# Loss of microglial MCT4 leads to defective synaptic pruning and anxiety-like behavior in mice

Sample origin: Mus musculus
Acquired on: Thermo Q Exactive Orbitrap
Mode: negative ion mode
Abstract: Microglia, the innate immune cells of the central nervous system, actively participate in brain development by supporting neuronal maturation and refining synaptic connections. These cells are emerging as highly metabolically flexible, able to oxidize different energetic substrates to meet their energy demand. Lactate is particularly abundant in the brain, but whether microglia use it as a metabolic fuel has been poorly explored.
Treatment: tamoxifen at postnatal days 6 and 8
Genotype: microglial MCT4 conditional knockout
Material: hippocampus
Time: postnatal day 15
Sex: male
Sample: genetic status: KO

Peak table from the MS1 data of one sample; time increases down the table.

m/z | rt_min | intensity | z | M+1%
112.998 | 3.72 | 1.3e4 | - | -
387.293 | 3.72 | 6.2e3 | - | -
248.080 | 3.74 | 2.8e4 | - | -
180.033 | 3.74 | 1.9e4 | - | -
834.504 | 3.74 | 1.3e4 | - | -
231.087 | 3.74 | 8.5e4 | - | -
207.105 | 3.74 | 8.3e4 | - | -
137.939 | 3.74 | 6.8e4 | - | -
245.103 | 3.74 | 6.7e4 | - | -
285.083 | 3.74 | 6.4e4 | - | -
87.007 | 3.74 | 6.3e4 | - | -
818.591 | 3.74 | 6.2e4 | 1 | 42
788.521 | 3.74 | 6.1e4 | 1 | 52
201.076 | 3.74 | 5.8e4 | - | -
200.985 | 3.74 | 4.9e4 | - | -
804.575 | 3.74 | 4.6e4 | - | -
467.286 | 3.74 | 4.4e4 | - | -
844.606 | 3.74 | 4.4e4 | 1 | 36
687.578 | 3.74 | 4.3e4 | 1 | 58
241.011 | 3.74 | 3.8e4 | - | -
173.056 | 3.74 | 3.7e4 | - | -
187.061 | 3.74 | 3.6e4 | - | -
273.098 | 3.74 | 3.4e4 | - | -
776.544 | 3.74 | 3.0e4 | - | -
838.539 | 3.74 | 3.0e4 | 1 | 62
742.539 | 3.74 | 2.8e4 | - | -
213.076 | 3.74 | 2.8e4 | - | -
453.271 | 3.74 | 2.8e4 | - | -
257.103 | 3.74 | 2.7e4 | - | -
830.591 | 3.74 | 2.6e4 | - | -
160.867 | 3.74 | 2.6e4 | - | -
231.123 | 3.74 | 2.4e4 | - | -
99.044 | 3.74 | 2.3e4 | - | -
794.547 | 3.74 | 2.3e4 | - | -
271.119 | 3.74 | 2.3e4 | - | -
255.087 | 3.74 | 2.2e4 | - | -
243.087 | 3.74 | 2.2e4 | - | -
579.357 | 3.74 | 2.1e4 | - | -
365.164 | 3.74 | 2.0e4 | - | -
716.524 | 3.74 | 1.9e4 | - | -
229.071 | 3.74 | 1.8e4 | - | -
154.050 | 3.74 | 1.8e4 | - | -
882.529 | 3.74 | 1.8e4 | - | -
331.140 | 3.74 | 1.8e4 | - | -
125.059 | 3.74 | 1.8e4 | - | -
259.082 | 3.74 | 1.7e4 | - | -
425.185 | 3.74 | 1.7e4 | - | -
227.092 | 3.74 | 1.7e4 | - | -
112.014 | 3.74 | 1.6e4 | - | -
287.113 | 3.74 | 1.6e4 | - | -
776.580 | 3.74 | 1.6e4 | - | -
111.007 | 3.74 | 1.6e4 | - | -
766.515 | 3.74 | 1.5e4 | - | -
169.086 | 3.74 | 1.5e4 | - | -
289.129 | 3.74 | 1.5e4 | - | -
345.155 | 3.74 | 1.5e4 | - | -
301.129 | 3.74 | 1.4e4 | - | -
317.124 | 3.74 | 1.4e4 | - | -
216.095 | 3.74 | 1.3e4 | - | -
199.061 | 3.74 | 1.3e4 | - | -
411.169 | 3.74 | 1.2e4 | - | -
241.217 | 3.74 | 1.1e4 | - | -
306.200 | 3.74 | 1.0e4 | - | -
297.243 | 3.74 | 7.3e3 | - | -
92.926 | 3.75 | 8.5e4 | - | -
94.924 | 3.75 | 6.1e4 | - | -
130.956 | 3.75 | 6.1e4 | - | -
153.867 | 3.75 | 4.9e4 | - | -
103.039 | 3.75 | 4.8e4 | - | -
259.118 | 3.75 | 4.4e4 | - | -
790.560 | 3.75 | 4.0e4 | 1 | 43
161.912 | 3.75 | 3.4e4 | - | -
242.985 | 3.75 | 3.2e4 | - | -
137.034 | 3.75 | 3.0e4 | - | -
273.134 | 3.75 | 2.9e4 | - | -
155.864 | 3.75 | 2.8e4 | - | -
229.108 | 3.75 | 2.4e4 | - | -
243.123 | 3.75 | 2.3e4 | - | -
169.832 | 3.75 | 2.3e4 | - | -
241.108 | 3.75 | 2.3e4 | - | -
568.361 | 3.75 | 2.1e4 | - | -
97.064 | 3.75 | 1.9e4 | - | -
540.330 | 3.75 | 1.8e4 | - | -
761.581 | 3.75 | 1.8e4 | - | -
816.578 | 3.75 | 1.8e4 | - | -
315.145 | 3.75 | 1.7e4 | - | -
299.150 | 3.75 | 1.1e4 | - | -
155.070 | 3.75 | 1.1e4 | - | -
102.955 | 3.76 | 9.4e4 | - | -
162.841 | 3.76 | 8.3e4 | - | -
164.838 | 3.76 | 6.4e4 | - | -
119.946 | 3.76 | 4.3e4 | - | -
199.097 | 3.76 | 3.0e4 | - | -
215.092 | 3.77 | 9.6e4 | - | -
129.054 | 3.77 | 9.5e4 | - | -
132.867 | 3.77 | 8.6e4 | - | -
271.940 | 3.77 | 8.0e4 | - | -
192.958 | 3.77 | 8.0e4 | - | -
168.988 | 3.77 | 7.4e4 | - | -
215.128 | 3.77 | 6.7e4 | - | -
71.012 | 3.77 | 5.8e4 | - | -
143.070 | 3.77 | 5.5e4 | - | -
212.979 | 3.77 | 4.2e4 | - | -
142.974 | 3.77 | 4.1e4 | - | -
105.959 | 3.77 | 4.1e4 | - | -
85.028 | 3.77 | 3.6e4 | - | -
112.987 | 3.77 | 3.5e4 | - | -
160.937 | 3.77 | 2.8e4 | - | -
257.139 | 3.77 | 2.5e4 | - | -
146.907 | 3.77 | 2.1e4 | - | -
100.003 | 3.77 | 2.1e4 | - | -
131.070 | 3.77 | 1.9e4 | - | -
214.921 | 3.77 | 9.3e4 | - | -
129.018 | 3.77 | 8.3e4 | - | -
85.006 | 3.77 | 7.0e4 | - | -
171.102 | 3.77 | 6.6e4 | - | -
554.346 | 3.77 | 5.9e4 | 1 | 27
229.144 | 3.77 | 5.1e4 | - | -
147.945 | 3.77 | 4.6e4 | - | -
582.377 | 3.77 | 4.4e4 | 1 | 39
214.832 | 3.77 | 4.4e4 | - | -
285.207 | 3.77 | 4.1e4 | - | -
215.009 | 3.77 | 4.0e4 | - | -
241.144 | 3.77 | 4.0e4 | - | -
283.191 | 3.77 | 3.4e4 | - | -
144.973 | 3.77 | 3.3e4 | - | -
142.978 | 3.77 | 2.7e4 | - | -
146.023 | 3.77 | 2.6e4 | - | -
171.019 | 3.77 | 2.4e4 | - | -
185.117 | 3.77 | 2.3e4 | - | -
241.940 | 3.77 | 2.2e4 | - | -
271.191 | 3.77 | 2.0e4 | - | -
100.966 | 3.78 | 9.0e4 | - | -
324.872 | 3.78 | 8.6e4 | - | -
160.933 | 3.78 | 8.4e4 | - | -
420.806 | 3.78 | 6.9e4 | - | -
442.809 | 3.78 | 6.6e4 | - | -
182.936 | 3.78 | 6.5e4 | - | -
460.820 | 3.78 | 6.4e4 | - | -
174.991 | 3.78 | 6.1e4 | - | -
354.861 | 3.78 | 5.6e4 | - | -
323.875 | 3.78 | 5.6e4 | - | -
284.914 | 3.78 | 4.7e4 | - | -
281.866 | 3.78 | 4.6e4 | - | -
458.824 | 3.78 | 4.6e4 | - | -
383.876 | 3.78 | 4.6e4 | - | -
520.785 | 3.78 | 4.5e4 | - | -
194.927 | 3.78 | 4.2e4 | - | -
213.149 | 3.78 | 4.1e4 | - | -
78.964 | 3.78 | 3.6e4 | - | -
224.947 | 3.78 | 3.2e4 | - | -
286.910 | 3.78 | 3.2e4 | - | -
454.787 | 3.78 | 3.1e4 | - | -
303.903 | 3.78 | 2.6e4 | - | -
136.884 | 3.78 | 2.5e4 | - | -
282.862 | 3.78 | 2.3e4 | - | -
138.969 | 3.78 | 2.3e4 | - | -
834.529 | 3.78 | 2.3e4 | - | -
580.361 | 3.78 | 2.2e4 | - | -
282.919 | 3.78 | 1.4e4 | - | -
153.990 | 3.78 | 1.2e4 | - | -
319.884 | 3.78 | 1.0e5 | - | -
156.942 | 3.78 | 9.5e4 | - | -
294.895 | 3.78 | 8.8e4 | - | -
99.970 | 3.78 | 8.6e4 | - | -
164.888 | 3.78 | 7.6e4 | - | -
516.793 | 3.78 | 7.6e4 | - | -
452.278 | 3.78 | 6.8e4 | 1 | 29
296.937 | 3.78 | 6.1e4 | - | -
298.933 | 3.78 | 5.9e4 | - | -
518.789 | 3.78 | 5.8e4 | - | -
311.169 | 3.78 | 5.5e4 | - | -
150.888 | 3.78 | 5.5e4 | - | -
204.928 | 3.78 | 5.3e4 | - | -
301.907 | 3.78 | 5.0e4 | - | -
156.000 | 3.78 | 5.0e4 | - | -
177.948 | 3.78 | 4.9e4 | - | -
552.770 | 3.78 | 4.4e4 | - | -
161.888 | 3.78 | 4.3e4 | - | -
162.887 | 3.78 | 3.8e4 | - | -
554.766 | 3.78 | 3.7e4 | - | -
166.890 | 3.78 | 3.7e4 | - | -
136.885 | 3.78 | 3.6e4 | - | -
320.062 | 3.78 | 3.5e4 | - | -
496.787 | 3.78 | 3.4e4 | - | -
498.783 | 3.78 | 3.4e4 | - | -
390.829 | 3.78 | 3.3e4 | - | -
319.918 | 3.78 | 3.2e4 | - | -
160.888 | 3.78 | 3.2e4 | - | -
72.992 | 3.78 | 3.0e4 | - | -
205.926 | 3.78 | 2.9e4 | - | -
274.888 | 3.78 | 2.7e4 | - | -
296.891 | 3.78 | 2.7e4 | - | -
243.903 | 3.78 | 2.6e4 | - | -
206.923 | 3.78 | 2.5e4 | - | -
329.288 | 3.78 | 2.4e4 | - | -
261.913 | 3.78 | 2.4e4 | - | -
532.764 | 3.78 | 2.3e4 | - | -
299.877 | 3.78 | 2.2e4 | - | -
115.932 | 3.78 | 2.2e4 | - | -
296.882 | 3.78 | 2.2e4 | - | -
145.061 | 3.78 | 2.0e4 | - | -
354.061 | 3.78 | 1.8e4 | - | -
130.086 | 3.78 | 1.5e4 | - | -
299.911 | 3.78 | 1.2e4 | - | -
290.903 | 3.79 | 8.8e4 | - | -
374.858 | 3.79 | 6.4e4 | - | -
237.915 | 3.79 | 6.0e4 | - | -
514.797 | 3.79 | 5.3e4 | - | -
434.824 | 3.79 | 4.5e4 | 1 | 32
204.903 | 3.79 | 4.4e4 | - | -
171.138 | 3.79 | 3.8e4 | - | -
256.922 | 3.79 | 3.4e4 | - | -
100.967 | 3.79 | 3.3e4 | - | -
472.797 | 3.79 | 2.9e4 | - | -
293.899 | 3.79 | 1.8e4 | - | -
271.228 | 3.79 | 1.5e4 | - | -
291.902 | 3.79 | 1.3e4 | - | -
317.922 | 3.80 | 2.5e4 | - | -
269.212 | 3.80 | 2.2e4 | - | -
314.893 | 3.80 | 2.0e4 | - | -
206.905 | 3.80 | 2.0e4 | - | -
294.941 | 3.80 | 1.6e4 | - | -
143.914 | 3.80 | 1.5e4 | - | -
168.042 | 3.80 | 1.1e4 | - | -
336.841 | 3.80 | 1.1e4 | - | -
202.902 | 3.80 | 2.9e4 | - | -
120.895 | 3.80 | 1.8e4 | - | -
93.000 | 3.80 | 1.6e4 | - | -
185.154 | 3.80 | 1.6e4 | - | -
201.948 | 3.80 | 1.1e4 | - | -
137.023 | 3.80 | 8.5e3 | - | -
200.949 | 3.81 | 2.6e4 | - | -
138.018 | 3.81 | 2.4e4 | - | -
375.858 | 3.81 | 1.7e4 | - | -
325.184 | 3.81 | 1.5e4 | - | -
169.833 | 3.81 | 1.5e4 | - | -
119.931 | 3.81 | 9.6e3 | - | -
199.169 | 3.82 | 4.2e4 | - | -
201.903 | 3.82 | 2.8e4 | - | -
176.894 | 3.82 | 2.5e4 | - | -
310.854 | 3.82 | 2.3e4 | - | -
253.217 | 3.82 | 2.2e4 | - | -
208.934 | 3.82 | 1.6e4 | - | -
308.855 | 3.82 | 1.5e4 | - | -
344.921 | 3.82 | 1.2e4 | - | -
116.938 | 3.82 | 9.3e3 | - | -
279.232 | 3.82 | 7.5e3 | - | -
140.985 | 3.82 | 7.5e4 | - | -
372.862 | 3.82 | 7.2e4 | 1 | 32
239.871 | 3.82 | 6.7e4 | - | -
99.924 | 3.82 | 6.5e4 | - | -
275.878 | 3.82 | 5.1e4 | - | -
132.922 | 3.82 | 4.9e4 | - | -
432.828 | 3.82 | 4.9e4 | 1 | 29
234.819 | 3.82 | 4.7e4 | - | -
452.835 | 3.82 | 3.4e4 | 1 | 31
299.044 | 3.82 | 3.3e4 | - | -
478.293 | 3.82 | 3.2e4 | - | -
602.346 | 3.82 | 2.8e4 | - | -
297.243 | 3.82 | 2.3e4 | - | -
309.856 | 3.82 | 2.2e4 | - | -
306.857 | 3.82 | 2.0e4 | - | -
98.965 | 3.82 | 1.8e4 | - | -
604.325 | 3.82 | 1.6e4 | - | -
134.902 | 3.82 | 1.6e4 | - | -
227.041 | 3.82 | 1.4e4 | - | -
151.039 | 3.82 | 1.3e4 | - | -
314.857 | 3.82 | 1.3e4 | - | -
512.801 | 3.82 | 1.3e4 | - | -
178.890 | 3.82 | 1.2e4 | - | -
77.968 | 3.82 | 1.0e4 | - | -
138.909 | 3.82 | 9.2e3 | - | -
174.886 | 3.82 | 7.1e3 | - | -
236.870 | 3.83 | 7.1e4 | - | -
374.805 | 3.83 | 2.4e4 | - | -
350.861 | 3.83 | 1.8e4 | - | -
177.902 | 3.83 | 1.3e4 | - | -
311.856 | 3.83 | 1.2e4 | - | -
282.252 | 3.83 | 1.1e4 | - | -
335.797 | 3.83 | 1.1e4 | - | -
261.025 | 3.83 | 1.0e4 | - | -
137.995 | 3.83 | 9.3e3 | - | -
200.985 | 3.83 | 7.9e3 | - | -
241.074 | 3.84 | 3.8e4 | - | -
430.833 | 3.84 | 3.4e4 | 1 | 28
312.856 | 3.84 | 3.2e4 | - | -
232.952 | 3.84 | 1.0e4 | - | -
242.872 | 3.84 | 6.8e4 | - | -
240.076 | 3.84 | 3.8e4 | - | -
221.066 | 3.84 | 2.5e4 | - | -
236.816 | 3.84 | 1.9e4 | - | -
213.185 | 3.84 | 1.5e4 | - | -
218.857 | 3.84 | 1.5e4 | - | -
255.900 | 3.84 | 1.4e4 | - | -
147.029 | 3.84 | 1.3e4 | - | -
118.917 | 3.84 | 1.2e4 | - | -
241.870 | 3.84 | 1.2e4 | - | -
262.818 | 3.84 | 1.1e4 | - | -
200.858 | 3.84 | 1.0e4 | - | -
193.910 | 3.84 | 8.5e3 | - | -
130.956 | 3.84 | 7.1e3 | - | -
154.974 | 3.85 | 9.5e4 | - | -
450.839 | 3.85 | 3.4e4 | 1 | 35
100.984 | 3.85 | 3.0e4 | - | -
252.924 | 3.85 | 1.1e4 | - | -
235.819 | 3.85 | 1.1e4 | - | -
455.777 | 3.85 | 1.1e4 | - | -
244.982 | 3.85 | 1.1e4 | - | -
111.007 | 3.85 | 9.8e3 | - | -
139.937 | 3.85 | 8.8e3 | - | -
259.818 | 3.85 | 7.7e3 | - | -
116.924 | 3.86 | 3.2e4 | - | -
319.043 | 3.86 | 1.0e4 | - | -
302.051 | 3.86 | 7.8e3 | - | -
360.035 | 3.86 | 7.1e3 | - | -
116.923 | 3.86 | 3.9e4 | - | -
234.913 | 3.86 | 1.1e4 | - | -
237.098 | 3.86 | 7.2e3 | - | -
222.120 | 3.87 | 1.6e4 | - | -
363.034 | 3.87 | 1.3e4 | - | -
345.024 | 3.87 | 1.1e4 | - | -
240.858 | 3.87 | 9.6e3 | - | -
236.887 | 3.87 | 8.6e3 | - | -
112.987 | 3.87 | 7.4e3 | - | -
125.927 | 3.87 | 6.7e3 | - | -
218.852 | 3.88 | 6.9e4 | - | -
297.827 | 3.88 | 3.4e4 | - | -
454.776 | 3.88 | 2.8e4 | - | -
98.972 | 3.88 | 2.1e4 | - | -
276.820 | 3.88 | 2.1e4 | - | -
135.030 | 3.88 | 2.0e4 | - | -
452.781 | 3.88 | 1.6e4 | - | -
332.877 | 3.88 | 1.5e4 | - | -
288.929 | 3.88 | 1.4e4 | - | -
241.217 | 3.88 | 1.4e4 | - | -
301.095 | 3.88 | 1.3e4 | - | -
426.022 | 3.88 | 1.1e4 | - | -
456.774 | 3.88 | 1.0e4 | - | -
395.756 | 3.88 | 9.8e3 | - | -
119.060 | 3.88 | 9.0e3 | - | -
252.905 | 3.88 | 7.1e3 | - | -
256.820 | 3.88 | 7.0e3 | - | -
235.871 | 3.88 | 6.6e3 | - | -
194.936 | 3.88 | 6.3e3 | - | -
137.939 | 3.88 | 5.1e4 | - | -
362.050 | 3.88 | 2.8e4 | - | -
376.800 | 3.88 | 2.2e4 | - | -
314.784 | 3.88 | 1.9e4 | - | -
317.837 | 3.88 | 1.2e4 | - | -
375.804 | 3.88 | 1.0e4 | - | -
227.004 | 3.88 | 8.5e3 | - | -
171.047 | 3.88 | 8.5e3 | - | -
147.048 | 3.88 | 7.4e3 | - | -
370.813 | 3.88 | 6.3e3 | - | -
277.820 | 3.88 | 5.9e3 | - | -
379.029 | 3.88 | 5.6e3 | - | -
317.779 | 3.89 | 4.6e4 | - | -
227.201 | 3.89 | 4.3e4 | - | -
178.883 | 3.89 | 4.1e4 | - | -
136.990 | 3.89 | 2.1e4 | - | -
215.859 | 3.89 | 1.8e4 | - | -
136.963 | 3.89 | 1.8e4 | - | -
162.102 | 3.89 | 1.2e4 | - | -
237.988 | 3.89 | 1.1e4 | - | -
239.937 | 3.89 | 1.1e4 | - | -
80.973 | 3.89 | 1.0e4 | - | -
198.893 | 3.89 | 8.7e3 | - | -
117.931 | 3.89 | 8.1e3 | - | -
445.016 | 3.89 | 7.5e3 | - | -
74.960 | 3.89 | 7.4e3 | - | -
134.942 | 3.89 | 7.4e3 | - | -
372.808 | 3.90 | 4.8e4 | 1 | 33
377.013 | 3.90 | 2.0e4 | - | -
110.984 | 3.90 | 1.1e4 | - | -
116.034 | 3.90 | 6.8e3 | - | -
278.809 | 3.90 | 6.8e3 | - | -
191.019 | 3.91 | 6.4e4 | - | -
194.945 | 3.91 | 6.4e4 | - | -
259.022 | 3.91 | 3.7e4 | - | -
132.945 | 3.91 | 2.1e4 | - | -
303.083 | 3.91 | 2.1e4 | - | -
320.837 | 3.91 | 1.7e4 | - | -
318.777 | 3.91 | 1.6e4 | - | -
175.945 | 3.91 | 1.5e4 | - | -
275.872 | 3.91 | 1.5e4 | - | -
234.941 | 3.91 | 1.3e4 | - | -
361.019 | 3.91 | 7.3e3 | - | -
376.029 | 3.91 | 7.1e3 | - | -
419.987 | 3.91 | 5.2e3 | - | -
274.872 | 3.91 | 9.6e4 | - | -
346.055 | 3.91 | 5.0e4 | 1 | 12
130.050 | 3.91 | 2.3e4 | - | -
394.755 | 3.91 | 2.2e4 | - | -
254.913 | 3.91 | 1.8e4 | - | -
180.899 | 3.91 | 1.7e4 | - | -
242.860 | 3.91 | 1.5e4 | - | -
157.005 | 3.91 | 1.3e4 | - | -
229.011 | 3.91 | 1.2e4 | - | -
314.838 | 3.91 | 1.0e4 | - | -
